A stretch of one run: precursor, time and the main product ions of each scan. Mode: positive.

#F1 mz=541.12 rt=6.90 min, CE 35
460.77: 999, 343.68: 550,
243.13: 232, 344.36: 173,
316.12: 159, 182.09: 110,
467.98: 104, 298.43: 71,
523.16: 68, 340.21: 50,
393.63: 36, 338.92: 32

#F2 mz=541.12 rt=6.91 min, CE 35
460.63: 999, 344.05: 387,
182.06: 112, 523.62: 93,
339.15: 76, 412.23: 75

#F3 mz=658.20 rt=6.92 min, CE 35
511.26: 999, 478.04: 892,
641.56: 535, 529.21: 496,
447.50: 445, 543.20: 319,
446.24: 168

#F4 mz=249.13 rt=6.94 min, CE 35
118.12: 999, 72.32: 32

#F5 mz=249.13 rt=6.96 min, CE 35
118.14: 999, 72.17: 32

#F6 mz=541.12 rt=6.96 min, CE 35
344.00: 999, 339.21: 642,
460.57: 622, 412.15: 618,
372.32: 270, 524.01: 219,
311.20: 127, 211.02: 122,
246.42: 120, 411.46: 115,
461.20: 94, 480.08: 71,
378.11: 61, 427.12: 58,
468.03: 46, 181.88: 44,
314.86: 41, 457.54: 41,
410.24: 33

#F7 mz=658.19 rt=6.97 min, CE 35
477.79: 999, 283.95: 115,
482.23: 83, 397.65: 76,
640.12: 72, 365.07: 72,
437.46: 72, 467.21: 68,
448.20: 58, 380.12: 57,
483.16: 46, 495.91: 45,
323.56: 44, 254.27: 41,
529.29: 40, 474.40: 38,
433.08: 36, 333.18: 32,
287.02: 32, 315.31: 30

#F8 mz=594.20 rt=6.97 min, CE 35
381.29: 999, 382.38: 338,
351.96: 322, 410.29: 294,
346.99: 272, 558.60: 210,
413.84: 180, 514.25: 133,
511.13: 130, 333.76: 123,
353.07: 100, 448.20: 83,
336.21: 81, 533.02: 77,
445.99: 73, 415.69: 70,
562.25: 67, 349.36: 65,
512.99: 62, 530.34: 61,
477.90: 55, 402.27: 50

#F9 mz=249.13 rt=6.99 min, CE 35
118.08: 999, 173.19: 55,
72.22: 37

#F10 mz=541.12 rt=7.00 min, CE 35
460.69: 999, 343.76: 682,
339.17: 400, 423.65: 183,
523.43: 181, 361.05: 166,
412.04: 155, 487.23: 129,
524.08: 124, 407.23: 111,
363.05: 107, 378.94: 105,
461.37: 84, 170.19: 58,
181.94: 57, 211.20: 42,
497.11: 36, 298.63: 33

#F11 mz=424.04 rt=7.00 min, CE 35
277.15: 999, 295.14: 919,
349.20: 532, 406.15: 469,
258.90: 458, 293.08: 424,
405.49: 392, 308.08: 293,
262.68: 275, 378.35: 181,
360.25: 163, 255.97: 132,
355.88: 123, 290.11: 109,
291.31: 96, 348.02: 86,
313.26: 78, 214.90: 76,
331.08: 72, 359.15: 65,
407.21: 64, 173.15: 62

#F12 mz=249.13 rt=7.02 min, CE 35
118.17: 999, 173.04: 120,
114.99: 39, 72.17: 32

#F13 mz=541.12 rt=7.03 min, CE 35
460.79: 999, 343.92: 419,
379.00: 198, 182.18: 170,
466.77: 123, 509.04: 101,
489.28: 93, 523.96: 92,
480.18: 86, 412.11: 80,
264.22: 71, 443.06: 70,
458.78: 63, 410.82: 60,
413.48: 54, 389.11: 53,
498.25: 51

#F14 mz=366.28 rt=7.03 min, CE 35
249.05: 999, 204.15: 45,
173.33: 34

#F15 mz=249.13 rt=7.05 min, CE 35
118.11: 999, 173.01: 185,
115.03: 64, 231.13: 37,
117.17: 31

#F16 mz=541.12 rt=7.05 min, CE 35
343.86: 999, 338.75: 588,
491.24: 429, 460.41: 293,
374.12: 216, 186.12: 190,
407.21: 184, 467.46: 183,
378.97: 161, 524.44: 146,
406.28: 134, 423.65: 105,
470.42: 92, 485.47: 82,
364.75: 77, 282.15: 68,
362.14: 59, 226.21: 56,
242.25: 53, 466.31: 51,
322.15: 39

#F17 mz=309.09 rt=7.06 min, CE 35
180.18: 999, 179.03: 971,
162.07: 313, 234.04: 285,
163.08: 273, 291.10: 122,
233.04: 71, 280.90: 54,
245.14: 48, 292.16: 40,
145.13: 31

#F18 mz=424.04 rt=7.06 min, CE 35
277.07: 999, 349.05: 885,
294.98: 638, 406.02: 533,
293.08: 321, 306.90: 272,
326.65: 268, 258.96: 245,
347.82: 167, 343.81: 158,
355.74: 146, 350.42: 140,
201.08: 136, 363.86: 114,
315.78: 109, 164.24: 108,
379.81: 105, 144.31: 102,
274.46: 99, 305.26: 95,
407.01: 93, 188.14: 81

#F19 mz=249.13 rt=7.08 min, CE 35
118.10: 999, 173.04: 302,
115.09: 112, 231.03: 37,
117.02: 33

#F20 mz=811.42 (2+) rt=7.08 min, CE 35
736.66: 999, 680.49: 316,
679.78: 223, 737.47: 211,
788.23: 194, 722.83: 160,
1164.56: 143, 666.10: 127,
793.63: 113, 1165.52: 111,
1065.54: 60, 1222.56: 59,
1221.60: 58, 728.13: 56,
1066.45: 50, 789.07: 50,
801.75: 45, 994.44: 39,
1166.56: 33

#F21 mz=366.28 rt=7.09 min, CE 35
249.07: 999, 204.17: 72,
185.27: 62, 203.09: 53,
291.20: 52, 348.25: 51,
322.03: 49, 237.12: 44,
219.12: 40, 302.06: 40,
173.30: 38, 276.03: 36

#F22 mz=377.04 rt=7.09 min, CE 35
309.08: 999, 308.01: 324

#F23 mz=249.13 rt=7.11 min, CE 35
118.10: 999, 173.04: 473,
115.03: 180, 231.05: 62,
117.01: 52, 72.19: 36,
175.11: 31, 101.06: 31

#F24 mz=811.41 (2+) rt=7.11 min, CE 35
736.67: 999, 680.15: 517,
737.50: 252, 788.27: 173,
1164.53: 156, 1165.60: 128,
666.17: 101, 680.97: 100,
723.11: 94, 727.96: 85,
722.30: 62, 1065.54: 62,
793.18: 58, 1221.64: 57,
801.96: 52, 1222.64: 50,
789.11: 49, 1166.61: 45,
1066.51: 42, 794.05: 32,
994.51: 31

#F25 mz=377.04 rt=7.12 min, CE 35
308.98: 999, 308.04: 429

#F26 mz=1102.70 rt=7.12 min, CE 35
665.26: 999, 666.27: 465,
647.20: 340, 1084.65: 313,
1044.33: 212, 1083.60: 209,
485.23: 206, 486.33: 159,
892.33: 140, 648.34: 125,
607.19: 115, 1043.37: 114,
339.31: 80, 891.34: 61,
970.52: 55, 971.49: 49,
504.12: 49, 834.20: 48,
633.45: 45, 893.37: 41,
608.41: 40, 1074.68: 38

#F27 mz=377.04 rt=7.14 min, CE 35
309.03: 999, 307.98: 301

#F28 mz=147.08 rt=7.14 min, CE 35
130.10: 999

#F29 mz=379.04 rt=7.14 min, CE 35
310.95: 999, 309.96: 298

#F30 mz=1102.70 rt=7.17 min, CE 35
665.24: 999, 666.25: 416,
1084.62: 281, 647.25: 248,
485.31: 220, 1083.59: 218,
486.27: 155, 892.36: 147,
1043.40: 146, 1044.43: 117,
648.39: 110, 891.37: 102,
339.16: 78, 607.24: 75,
504.30: 66, 608.44: 51,
893.39: 41, 1073.37: 40,
598.35: 39, 632.35: 38,
745.18: 38, 514.37: 34

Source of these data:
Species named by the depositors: Brassica oleracea var. capitata
Mass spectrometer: LTQ-FT (Thermo Fisher Scientific)
Run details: cultivar: YR Seisyun; organism: Brassica oleracea var. capitata; tissue: leaf; treatment: 6t compost
Study: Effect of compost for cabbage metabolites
